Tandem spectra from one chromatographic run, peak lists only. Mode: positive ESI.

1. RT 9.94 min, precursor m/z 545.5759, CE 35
strong (>30%): 545.5758
weak (<5%): 545.4772 545.6760

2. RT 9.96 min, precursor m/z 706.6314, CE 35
strong (>30%): 706.6305
weak (<5%): 173.4613

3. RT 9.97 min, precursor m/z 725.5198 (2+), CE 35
strong (>30%): 133.0855 173.4598 177.1117
medium (5-30%): 134.0888 221.1379 221.6395 283.1754 298.2737 341.3406 353.2157 397.2438 442.3401 717.5078 1049.6558

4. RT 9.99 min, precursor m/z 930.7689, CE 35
strong (>30%): 293.2105 603.5340 631.4921
medium (5-30%): 164.0958 252.8571 282.2781 474.0433 516.5356 606.8015 606.8653 672.1411 737.1073 904.3007 919.5745

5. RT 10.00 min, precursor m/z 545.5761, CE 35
strong (>30%): 545.5758
weak (<5%): 173.4574

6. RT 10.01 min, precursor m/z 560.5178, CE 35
strong (>30%): 560.5176
weak (<5%): 449.4008 542.4382

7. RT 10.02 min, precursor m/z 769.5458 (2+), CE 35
strong (>30%): 133.0855 173.4576 177.1117 468.3761 496.4073 677.5311
medium (5-30%): 173.4669 341.3406 353.2173 441.2806 467.3723 580.5374 678.5351 1213.8745

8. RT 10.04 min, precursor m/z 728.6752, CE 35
strong (>30%): 310.3121 710.6700
medium (5-30%): 95.0859 264.2701 280.3014 282.2808 292.3015 328.3232 404.3555 674.6482 692.6589 728.6796
weak (<5%): 89.0600 293.2855

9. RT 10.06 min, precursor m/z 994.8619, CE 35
strong (>30%): 109.9426 129.0985 138.8607 160.0487 177.1680 197.1658 337.0928 412.7124

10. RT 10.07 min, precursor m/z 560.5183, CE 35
strong (>30%): 560.5174
weak (<5%): 449.4011

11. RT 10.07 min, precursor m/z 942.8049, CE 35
strong (>30%): 95.0848 152.0942 217.2155 246.1410 307.7247 447.8689 576.5209 597.4862 669.9742 879.7333
medium (5-30%): 102.0001

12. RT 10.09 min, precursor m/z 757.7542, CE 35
strong (>30%): 757.7526
medium (5-30%): 665.5308 739.7429
weak (<5%): 299.0607 441.2813 455.2970 471.0227 556.1601

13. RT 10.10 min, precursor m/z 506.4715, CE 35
strong (>30%): 506.4710
weak (<5%): 71.0852 87.0437 89.0593 133.0855 177.1117

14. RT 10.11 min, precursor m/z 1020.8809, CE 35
strong (>30%): 131.1489 138.1060 148.0299 154.8497 163.0893 469.4377 504.9269 779.8555 784.9069 902.1848 965.2870

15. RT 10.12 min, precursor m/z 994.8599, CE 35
strong (>30%): 109.9079 110.1442 133.0856 140.8549 149.1318 221.9274 223.0877 312.0229 509.3609

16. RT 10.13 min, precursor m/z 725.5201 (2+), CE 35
strong (>30%): 133.0855 173.4579 177.1116
medium (5-30%): 134.0888 147.3415 147.3499 147.3607 173.4670 221.1377 265.1650 341.3405 369.3516 717.5081 866.4115

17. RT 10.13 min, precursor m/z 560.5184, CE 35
strong (>30%): 560.5179
weak (<5%): 110.9132 144.8340 153.9525 256.0201 449.4010 451.6824 461.2525 487.0577 492.0018 542.4360 548.1424

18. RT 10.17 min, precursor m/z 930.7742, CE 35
strong (>30%): 293.2108 603.5331 631.4921
medium (5-30%): 95.0852 105.8853 114.9705 367.9239 415.1855 415.7523 449.0625 503.5328 556.6230 746.6650 917.7002

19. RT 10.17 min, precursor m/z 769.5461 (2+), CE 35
strong (>30%): 133.0854 173.4567 173.4664 177.1113
medium (5-30%): 221.1376 236.4138 260.6332 372.6628 595.7851 620.6447 677.5341 769.5557 773.7527 1098.9000

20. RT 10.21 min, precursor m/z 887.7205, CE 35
strong (>30%): 109.1007 151.8884 158.0592 165.0904 177.0903 217.1120 414.8146 576.5059 598.4931 777.5994 854.7266
medium (5-30%): 96.0943 103.0313

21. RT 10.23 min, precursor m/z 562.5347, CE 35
strong (>30%): 562.5333
weak (<5%): 89.0593

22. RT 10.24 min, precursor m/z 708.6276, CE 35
strong (>30%): 383.1437 439.2064 495.2693 551.3318 607.3947 663.4579
medium (5-30%): 227.2016 327.0800 369.3548
weak (<5%): 89.0599 147.1169 264.2692 277.2166 645.6376

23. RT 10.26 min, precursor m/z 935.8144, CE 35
strong (>30%): 144.8340 165.0905 186.9859 226.1615 234.1147 307.9124 422.1520

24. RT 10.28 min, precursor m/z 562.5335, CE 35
strong (>30%): 562.5334
weak (<5%): 173.4611

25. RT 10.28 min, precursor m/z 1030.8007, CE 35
strong (>30%): 577.5178
medium (5-30%): 111.8472 120.8392 122.1504 152.0169 156.1271 206.1055 249.1950 261.8029 331.6658 495.1726 563.3378 664.0856 1012.3679

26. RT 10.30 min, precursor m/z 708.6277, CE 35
strong (>30%): 383.1439 439.2063 495.2695 551.3320 607.3950 663.4581
medium (5-30%): 227.2019 327.0801 383.3340
weak (<5%): 89.0600 147.1171 165.0912 369.3543 495.2261

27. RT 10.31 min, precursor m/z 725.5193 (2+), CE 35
strong (>30%): 133.0854 173.4613
medium (5-30%): 134.0889 177.1117 221.1382 221.6403 265.1630 305.3885 339.2350 341.8748 495.2446 727.0196 1126.8209 1258.9049

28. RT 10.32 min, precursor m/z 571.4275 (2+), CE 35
strong (>30%): 133.0855 173.4577 173.4672 555.4343
medium (5-30%): 177.1117 371.2268 372.2313 373.2348 429.4340 467.6084 573.3608 573.5056 950.7157 977.6226

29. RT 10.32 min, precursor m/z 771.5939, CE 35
strong (>30%): 469.3131 679.5466
medium (5-30%): 771.5951
weak (<5%): 89.0594 95.0851 133.0853 167.9925 208.8949 270.2403 433.2753 457.3128

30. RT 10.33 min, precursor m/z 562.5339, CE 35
strong (>30%): 562.5332
weak (<5%): 173.4597

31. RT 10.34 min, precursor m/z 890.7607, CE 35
strong (>30%): 165.0906 427.3565 444.3836 872.7400
medium (5-30%): 175.0749 203.1057 320.8779 368.8981 462.3940 563.4144 573.4882 575.5023 601.5170 855.7427

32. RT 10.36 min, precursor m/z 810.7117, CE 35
strong (>30%): 95.0851 122.9590 165.0906 184.1563 202.1933 246.0906 264.2683 265.2711 358.3567 435.0839 574.0916 674.8140 696.0818 788.1175

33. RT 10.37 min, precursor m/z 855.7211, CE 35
strong (>30%): 165.0905 337.1427 855.7187
medium (5-30%): 175.0746 177.0906 189.0912 203.1058 323.1264 427.3564 441.3725 589.4258 603.4375 631.4696 693.6556

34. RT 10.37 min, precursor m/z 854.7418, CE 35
strong (>30%): 95.0852 152.1239 165.0908 221.7579 263.1866 309.8599 319.7786 465.7741 508.9157 721.6915 737.2082 752.1468 825.8984

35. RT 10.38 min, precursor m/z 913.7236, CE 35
strong (>30%): 467.3489 913.7249
medium (5-30%): 469.3650 485.3597 614.4843 616.4983
weak (<5%): 148.1490 163.0864 248.8868 289.7985 388.2553 390.3035 425.3389 601.5165

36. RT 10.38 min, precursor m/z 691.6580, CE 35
strong (>30%): 691.6559
weak (<5%): 89.0594 98.9836 133.0854 187.0361 389.6518 521.8710

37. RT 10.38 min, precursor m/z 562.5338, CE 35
strong (>30%): 562.5334
weak (<5%): 562.3997 562.4287 562.6356

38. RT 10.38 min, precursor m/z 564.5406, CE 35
strong (>30%): 564.5406
weak (<5%): 89.0593 133.0855 139.1537 149.0443 167.0546 192.2193 223.0632 225.0419 235.0709 359.0262 381.9494 429.0903 472.3070

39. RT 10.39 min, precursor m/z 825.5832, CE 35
strong (>30%): 797.5867 825.5826
weak (<5%): 171.9401 252.3086 353.2845 355.1392 370.2105 371.7029 397.3119 431.2969 441.2823 522.3140 528.0023 775.0574

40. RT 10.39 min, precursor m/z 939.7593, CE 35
strong (>30%): 165.0905 429.3683 939.7660
medium (5-30%): 95.0851 112.1047 116.1472 135.9720 146.9901 166.0943 300.7256 378.3220 420.3104 510.0291 768.0656

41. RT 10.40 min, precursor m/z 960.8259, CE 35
strong (>30%): 143.9036 165.0907 179.7919 184.1256 196.8336 221.8981 234.8635 240.0014 269.9529 274.7741 295.2479 331.7241 508.4527 960.8260

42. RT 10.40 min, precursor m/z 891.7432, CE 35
strong (>30%): 165.0907 427.3575 429.3731
medium (5-30%): 205.1219
weak (<5%): 95.0854 177.0909 191.1064 219.1367 445.3884 573.4883 574.4904 576.5074 856.7531 873.7455

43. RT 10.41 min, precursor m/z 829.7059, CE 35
strong (>30%): 285.1111 565.4234 829.7045
medium (5-30%): 151.0748 269.1158 281.1161 283.1317 299.1270 301.1425 339.1584 551.4081 563.4069 605.4551 688.6938

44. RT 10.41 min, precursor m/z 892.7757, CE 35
strong (>30%): 165.0904 565.4236 829.7048
medium (5-30%): 166.0938 281.1165 283.1320 285.1113 301.1427 427.3564 428.3600 429.3722 430.3757 563.4086 605.4549

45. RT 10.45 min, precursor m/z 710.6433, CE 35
strong (>30%): 369.3545
medium (5-30%): 109.1016 135.1173 147.1174 161.1332 367.3389
weak (<5%): 81.0701 95.0858 149.1331 175.1489 243.2116 264.2700 496.2741 633.6414

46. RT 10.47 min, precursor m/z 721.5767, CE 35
strong (>30%): 397.2774 721.5812
medium (5-30%): 264.2698
weak (<5%): 191.9293 283.9512 339.3152 347.2942 658.6539 677.0621

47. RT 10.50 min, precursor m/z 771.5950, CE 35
strong (>30%): 441.2817 679.5468
medium (5-30%): 771.5942
weak (<5%): 367.2998 401.2864

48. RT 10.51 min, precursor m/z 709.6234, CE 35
strong (>30%): 264.2702 440.2095 495.2693 496.2728 552.3350 608.3982 664.4615
medium (5-30%): 89.0601 133.0863 327.0798 383.1439 384.1471 439.2069 632.6371

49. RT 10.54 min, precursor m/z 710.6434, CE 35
strong (>30%): 369.3546
medium (5-30%): 135.1174 147.1176 161.1332
weak (<5%): 81.0702 95.0860 109.1016 149.1331 175.1491 215.1807 243.2121 259.2433 367.3390 369.3137

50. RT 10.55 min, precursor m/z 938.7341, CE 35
strong (>30%): 142.0260 165.0906
medium (5-30%): 147.1163 369.3520 429.3704 938.7372
weak (<5%): 95.0853 161.1320 175.1480 205.1221 439.0917 510.3696 570.3887 784.0917

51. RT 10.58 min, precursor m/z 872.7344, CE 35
strong (>30%): 165.0905 326.2700 419.5015 427.9036 428.3685 429.3719 430.3764 443.3616
medium (5-30%): 95.0852 121.0218 151.9321 152.8664 174.0512 229.9664

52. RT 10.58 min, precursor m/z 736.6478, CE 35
strong (>30%): 89.0594 95.0853 98.9838 109.1010 135.1161 135.8954 168.8151 264.7921 279.0156 437.3632 463.3785 575.5014 599.3707

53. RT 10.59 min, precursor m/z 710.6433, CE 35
strong (>30%): 369.3546
medium (5-30%): 95.0859 135.1175 147.1176 161.1333 370.3585
weak (<5%): 81.0702 109.1017 175.1492 243.2124 259.2433 367.3394 371.3618 665.4649

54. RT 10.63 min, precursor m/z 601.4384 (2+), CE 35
strong (>30%): 133.0854 173.4550 173.4646
medium (5-30%): 177.1118 210.1696 281.8775 416.2581 456.9394 479.8169 603.5671 739.7015 806.7374 867.3387 1167.5529

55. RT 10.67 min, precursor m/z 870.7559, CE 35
strong (>30%): 326.2682
medium (5-30%): 109.1008 165.0904 239.2361 280.2632 299.2394 340.2845 632.5308
weak (<5%): 95.0851 252.2679 326.2902 356.2264 397.1504 776.3707

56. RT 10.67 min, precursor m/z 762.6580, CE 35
strong (>30%): 89.0593 762.6505
medium (5-30%): 84.0100 88.9291 109.1006 168.1733 169.0013 225.9173 231.0649 315.8541 358.2957 367.4005 463.3803 592.8298

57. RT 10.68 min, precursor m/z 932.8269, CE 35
strong (>30%): 95.0850 107.9630 120.0923 177.1114 288.9980 322.1886 479.6538 660.5747

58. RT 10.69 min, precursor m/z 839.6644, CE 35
strong (>30%): 141.1149 165.0908 187.0747 218.0774 239.8034 383.2888 411.0388 520.5052 520.6898 530.7902 534.2477 548.4754 634.5232 839.6668

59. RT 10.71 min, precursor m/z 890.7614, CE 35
strong (>30%): 165.0907 444.3829 462.3937
medium (5-30%): 151.0750 166.0859 178.0861 203.1062 427.3561 577.5177 890.7495
weak (<5%): 177.0909 189.0904 589.4822 591.4938

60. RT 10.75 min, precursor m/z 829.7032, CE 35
strong (>30%): 285.1115 565.4243 829.7067
medium (5-30%): 151.0750 165.0902 206.9045 246.2106 281.1165 299.1264 417.5108 605.4547 797.7130

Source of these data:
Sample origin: Homo sapiens
MS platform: Obitrap ID-X Tribrid
Study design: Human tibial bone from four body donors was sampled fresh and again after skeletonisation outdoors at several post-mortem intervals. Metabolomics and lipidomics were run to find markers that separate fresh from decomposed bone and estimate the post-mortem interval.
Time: 219 days post-mortem
Method: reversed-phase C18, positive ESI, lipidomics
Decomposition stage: Skeletonised
Clinical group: deceased body donor
Material: tibial bone
Study: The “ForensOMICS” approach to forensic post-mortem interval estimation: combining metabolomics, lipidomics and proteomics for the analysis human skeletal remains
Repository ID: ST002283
